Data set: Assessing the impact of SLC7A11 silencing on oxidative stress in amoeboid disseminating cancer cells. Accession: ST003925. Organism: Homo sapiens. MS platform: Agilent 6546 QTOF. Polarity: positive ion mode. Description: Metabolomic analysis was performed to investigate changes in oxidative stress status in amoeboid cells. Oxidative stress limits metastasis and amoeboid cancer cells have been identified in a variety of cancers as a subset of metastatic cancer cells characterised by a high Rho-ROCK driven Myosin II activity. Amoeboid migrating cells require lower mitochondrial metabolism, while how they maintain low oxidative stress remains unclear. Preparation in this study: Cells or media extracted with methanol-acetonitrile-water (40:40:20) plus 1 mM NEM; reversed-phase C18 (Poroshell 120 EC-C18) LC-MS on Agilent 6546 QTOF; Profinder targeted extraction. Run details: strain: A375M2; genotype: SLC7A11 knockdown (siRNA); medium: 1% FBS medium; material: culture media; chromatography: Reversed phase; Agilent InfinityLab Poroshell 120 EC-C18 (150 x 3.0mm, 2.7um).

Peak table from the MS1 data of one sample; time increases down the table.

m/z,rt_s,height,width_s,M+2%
619.087,614,9.0e3,9,-
144.064,614,6.7e3,16,-
619.096,614,6.0e3,7,-
795.049,614,5.6e3,9,-
211.386,615,1.6e4,6,-
295.106,615,1.4e4,7,-
529.069,615,1.3e4,11,-
867.310,615,9.7e3,5,-
156.092,615,9.4e3,7,-
100.038,615,9.1e3,9,-
869.211,615,7.6e3,6,-
141.137,615,6.8e3,6,-
372.149,615,6.7e3,5,-
211.627,615,6.3e3,5,-
137.069,615,6.0e3,9,-
494.040,615,5.9e3,17,-
573.215,616,4.0e4,5,-
749.176,616,3.2e4,6,-
1129.459,616,2.8e4,5,20
317.084,616,2.6e4,6,-
455.079,616,2.4e4,6,34
647.018,616,2.3e4,7,-
214.150,616,2.1e4,6,-
1113.482,616,2.1e4,5,38
141.065,616,1.9e4,7,-
176.064,616,1.9e4,6,-
114.054,616,1.9e4,7,-
110.974,616,1.7e4,8,-
771.158,616,1.6e4,6,-
813.377,616,1.6e4,4,-
1135.475,616,1.6e4,5,-
211.402,616,1.3e4,15,-
793.141,616,1.3e4,6,-
668.998,616,1.3e4,8,-
765.142,616,1.2e4,6,-
499.053,616,1.2e4,7,-
211.421,616,1.2e4,6,-
211.457,616,1.1e4,8,-
1071.261,616,9.2e3,5,-
336.119,616,8.2e3,16,-
